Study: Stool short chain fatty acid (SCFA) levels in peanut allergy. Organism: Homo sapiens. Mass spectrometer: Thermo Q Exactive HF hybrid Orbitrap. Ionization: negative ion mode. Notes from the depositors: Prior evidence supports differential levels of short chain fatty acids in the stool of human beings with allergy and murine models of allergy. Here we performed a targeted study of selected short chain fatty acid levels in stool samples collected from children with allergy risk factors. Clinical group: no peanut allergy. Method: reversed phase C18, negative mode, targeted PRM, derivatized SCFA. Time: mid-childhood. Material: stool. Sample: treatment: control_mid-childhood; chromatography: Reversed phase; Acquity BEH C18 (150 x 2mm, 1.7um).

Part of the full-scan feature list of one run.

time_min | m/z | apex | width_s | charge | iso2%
4.79 | 160.9147 | 5.8e3 | 3 | - | -
4.80 | 322.9564 | 8.6e3 | 3 | - | -
4.80 | 227.9013 | 6.7e3 | 5 | - | -
4.80 | 317.8307 | 6.0e3 | 5 | - | -
4.80 | 234.9293 | 5.5e3 | 4 | - | -
4.80 | 245.1606 | 8.2e3 | 10 | - | -
4.80 | 342.0038 | 6.5e3 | 4 | - | -
4.80 | 262.0416 | 1.2e4 | 4 | - | -
4.80 | 226.0718 | 5.5e3 | 3 | - | -
4.80 | 239.1228 | 5.5e3 | 3 | - | -
4.80 | 200.9328 | 5.4e3 | 2 | - | -
4.81 | 194.0567 | 2.6e4 | 4 | - | -
4.81 | 210.9401 | 6.4e3 | 6 | - | -
4.81 | 202.9180 | 5.6e3 | 6 | - | -
4.81 | 292.0555 | 1.9e4 | 4 | - | -
4.81 | 268.0578 | 1.2e4 | 3 | - | -
4.81 | 392.8468 | 8.3e3 | 28 | - | -
4.81 | 265.8866 | 7.7e3 | 51 | - | -
4.81 | 197.0427 | 7.7e3 | 40 | - | -
4.81 | 212.9106 | 6.4e3 | 10 | - | -
4.81 | 167.0204 | 5.7e3 | 5 | - | -
4.82 | 287.0637 | 3.1e4 | 4 | - | -
4.82 | 182.9767 | 7.0e3 | 19 | - | -
4.82 | 368.9905 | 7.4e3 | 3 | - | -
4.82 | 231.8632 | 7.1e3 | 21 | - | -
4.83 | 320.9586 | 1.0e4 | 4 | - | -
4.83 | 191.9309 | 6.3e3 | 4 | - | -
4.83 | 204.9366 | 8.0e3 | 15 | - | -
4.83 | 251.1151 | 7.3e3 | 3 | - | -
4.84 | 222.9061 | 6.5e3 | 10 | - | -
4.84 | 369.8614 | 5.8e3 | 2 | - | -
4.84 | 255.9514 | 5.6e3 | 4 | - | -
4.84 | 172.9573 | 5.5e3 | 3 | - | -
4.84 | 211.9922 | 6.5e3 | 19 | - | -
4.84 | 256.8221 | 5.9e3 | 10 | - | -
4.85 | 315.1104 | 1.9e4 | 3 | - | -
4.85 | 242.8873 | 5.5e3 | 8 | - | -
4.85 | 348.8596 | 5.8e3 | 9 | - | -
4.86 | 175.9411 | 6.2e3 | 6 | - | -
4.86 | 375.1091 | 6.2e3 | 2 | - | -
4.86 | 253.8269 | 6.0e3 | 12 | - | -
4.86 | 369.9060 | 5.8e3 | 10 | - | -
4.87 | 152.9776 | 6.6e3 | 15 | - | -
4.87 | 174.8283 | 8.0e3 | 6 | - | -
4.87 | 353.8565 | 7.8e3 | 8 | - | -
4.87 | 212.9106 | 6.6e3 | 9 | - | -
4.87 | 172.8314 | 6.4e3 | 17 | - | -
4.87 | 298.9404 | 6.3e3 | 20 | - | -
4.87 | 278.8534 | 5.6e3 | 2 | - | -
4.88 | 211.9180 | 8.2e3 | 6 | - | -
4.89 | 235.9898 | 2.3e4 | 7 | - | -
4.89 | 174.9963 | 8.9e3 | 18 | - | -
4.89 | 197.0755 | 7.1e3 | 11 | - | -
4.89 | 181.9466 | 7.1e3 | 11 | - | -
4.89 | 193.8151 | 6.1e3 | 5 | - | -
4.89 | 351.9011 | 5.5e3 | 4 | - | -
4.89 | 239.0147 | 5.5e3 | 4 | - | -
4.89 | 187.0383 | 5.4e3 | 3 | - | -
4.89 | 200.9977 | 6.2e3 | 11 | - | -
4.90 | 160.9820 | 6.6e3 | 10 | - | -
4.90 | 249.0193 | 6.3e3 | 10 | - | -
4.90 | 175.9239 | 6.1e3 | 3 | - | -
4.90 | 187.0971 | 5.6e3 | 3 | - | -
4.91 | 287.9127 | 7.4e3 | 25 | - | -
4.91 | 249.9421 | 5.7e3 | 5 | - | -
4.91 | 397.8264 | 5.6e3 | 8 | - | -
4.91 | 150.9336 | 5.5e3 | 2 | - | -
4.91 | 492.8062 | 5.7e3 | 2 | - | -
4.92 | 240.9028 | 6.3e3 | 8 | - | -
4.92 | 160.9148 | 6.2e3 | 8 | - | -
4.92 | 218.9341 | 5.6e3 | 4 | - | -
4.92 | 181.9313 | 5.4e3 | 9 | - | -
4.93 | 180.9229 | 2.5e4 | 13 | - | -
4.93 | 295.1050 | 8.2e3 | 2 | - | -
4.93 | 266.9241 | 6.3e3 | 18 | - | -
4.93 | 191.9300 | 5.8e3 | 6 | - | -
4.93 | 254.9899 | 5.4e3 | 6 | - | -
4.94 | 232.9148 | 2.4e4 | 7 | - | -
4.94 | 203.0558 | 7.3e3 | 4 | - | -
4.95 | 185.0814 | 6.5e3 | 2 | - | -
4.95 | 235.9905 | 2.4e4 | 12 | - | -
4.95 | 207.9841 | 1.2e4 | 11 | - | -
4.95 | 389.8918 | 5.7e3 | 8 | - | -
4.95 | 228.9939 | 5.6e3 | 2 | - | -
4.95 | 186.1130 | 8.2e3 | 3 | - | -
4.95 | 252.9965 | 6.4e3 | 11 | - | -
4.95 | 287.0888 | 5.8e3 | 17 | - | -
4.95 | 211.9180 | 5.5e3 | 8 | - | -
4.96 | 359.8716 | 6.8e3 | 31 | - | -
4.96 | 217.8837 | 6.3e3 | 17 | - | -
4.96 | 255.9512 | 5.7e3 | 3 | - | -
4.97 | 486.1373 | 6.5e3 | 2 | - | -
4.97 | 150.9336 | 6.1e3 | 7 | - | -
4.97 | 279.0738 | 1.2e4 | 3 | - | -
4.97 | 194.9366 | 6.0e3 | 8 | - | -
4.98 | 243.1238 | 1.9e4 | 2 | - | -
4.98 | 235.8633 | 1.5e4 | 3 | - | -
4.98 | 270.0558 | 1.2e4 | 3 | - | -
4.98 | 207.8789 | 7.4e3 | 3 | - | -
4.98 | 359.8530 | 6.8e3 | 13 | - | -
